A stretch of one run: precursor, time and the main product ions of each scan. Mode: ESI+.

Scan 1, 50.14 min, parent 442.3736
[(442.3721) 56, (396.0086) 13, (387.1179) 100, (370.8527) 15, (360.1335) 14, (357.8966) 25, (115.9799) 14]

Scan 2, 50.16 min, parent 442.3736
[(433.9454) 16, (425.4497) 100, (419.3273) 11, (407.3807) 22, (406.3120) 14, (398.1484) 9, (397.3692) 50, (387.2439) 28, (382.4025) 15, (381.7499) 11, (379.3206) 14, (369.1267) 16, (342.3300) 10, (327.3404) 10, (317.7908) 13, (316.1667) 10, (313.2346) 13, (299.2365) 15, (285.3123) 13, (271.1859) 14, (176.2190) 12, (149.0676) 11]

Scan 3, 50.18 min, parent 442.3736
[(425.3625) 100, (424.3217) 62, (407.4283) 9, (406.4480) 8, (398.9677) 8, (398.0737) 11, (397.2912) 28, (387.1894) 20, (385.2280) 13, (380.0300) 8, (379.3170) 11, (369.3723) 7, (368.2424) 8, (366.9179) 9, (365.9828) 16, (339.2257) 7, (334.7507) 11, (330.2092) 6, (313.1063) 6, (209.1336) 8, (138.0125) 6, (126.0771) 8]

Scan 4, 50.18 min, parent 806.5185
[(806.5151) 100, (588.3475) 13, (370.1773) 23, (241.1590) 3, (219.1761) 5, (184.0751) 5, (152.0081) 5]

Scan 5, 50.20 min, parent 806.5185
[(789.5673) 5, (788.6858) 6, (747.7238) 4, (589.4844) 28, (588.3617) 100, (549.4321) 6, (535.4299) 10, (371.2152) 8, (370.2218) 58, (241.1980) 14]

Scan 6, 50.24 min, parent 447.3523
[(438.7630) 4, (431.2371) 16, (429.2702) 28, (391.1019) 5, (387.1908) 5, (307.3204) 36, (289.2628) 100, (149.0151) 9, (141.1273) 74, (85.1073) 25]

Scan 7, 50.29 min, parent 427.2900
[(418.7359) 6, (410.3264) 21, (409.3832) 100, (396.9971) 6, (391.4494) 24, (383.1386) 8, (371.4010) 6, (369.3199) 8, (368.2989) 9, (367.3170) 13, (343.3252) 10, (330.2149) 6, (329.2930) 14, (325.7004) 6, (315.3726) 18, (301.1668) 8, (297.2756) 6, (287.2379) 9, (226.2063) 5, (209.2641) 6, (197.1128) 5, (112.9892) 5]

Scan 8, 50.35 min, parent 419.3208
[(402.1901) 33, (401.2870) 100, (388.1208) 10, (384.1852) 7, (383.3832) 33, (377.0354) 16, (375.6928) 11, (363.2191) 12, (361.1185) 17, (307.3217) 18, (293.1099) 65, (289.3454) 9, (279.2338) 13, (275.2369) 90, (274.1054) 8, (225.0816) 7, (218.7668) 7, (203.1481) 7, (191.1664) 9, (165.1454) 7, (149.0393) 20, (127.1312) 48]

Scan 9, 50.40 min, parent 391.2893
[(373.3642) 10, (289.2044) 6, (279.1408) 100, (275.1377) 14, (261.0367) 27, (247.0923) 12, (233.1569) 9, (195.1362) 5, (167.0371) 19, (148.9693) 98, (113.1176) 31]

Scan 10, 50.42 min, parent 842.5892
[(834.5981) 75, (827.9343) 34, (825.6722) 100, (824.5695) 48, (823.4417) 26, (808.0697) 29, (804.3048) 28, (761.7061) 25, (758.4272) 31, (757.3141) 82, (738.6976) 23, (731.3835) 37, (680.5242) 31, (633.7570) 23, (587.7665) 59, (586.5852) 41, (585.6064) 39, (560.9506) 33, (559.6448) 35, (503.3761) 27, (234.0822) 26, (225.1606) 25]

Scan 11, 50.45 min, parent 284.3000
[(267.2505) 100, (266.2477) 28, (256.3205) 60, (248.2996) 5, (247.3137) 10, (242.2941) 4, (239.1915) 9, (223.1243) 9, (214.2183) 8, (197.1463) 5, (187.0352) 8, (158.1742) 48, (114.0607) 8]

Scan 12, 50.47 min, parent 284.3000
[(267.2401) 100, (266.2668) 40, (256.2843) 75, (248.2889) 7, (239.1451) 5, (228.1811) 4, (225.0331) 9, (223.0703) 9, (200.2189) 14, (170.1619) 7, (158.1249) 40, (149.1717) 7, (142.1785) 4, (137.1628) 4, (127.1527) 9, (102.0407) 4]

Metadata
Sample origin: Mus musculus
Mass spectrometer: LTQ Orbitrap Velos
Preparation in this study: Lipid extraction from about 2x10^5 dendritic cells; LC-MS in positive ion mode on an LTQ Orbitrap Velos.
Method: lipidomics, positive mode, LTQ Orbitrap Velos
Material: dendritic cells
Treatment: West Nile virus wild type (WNV-NY)
Time: 8 h
Data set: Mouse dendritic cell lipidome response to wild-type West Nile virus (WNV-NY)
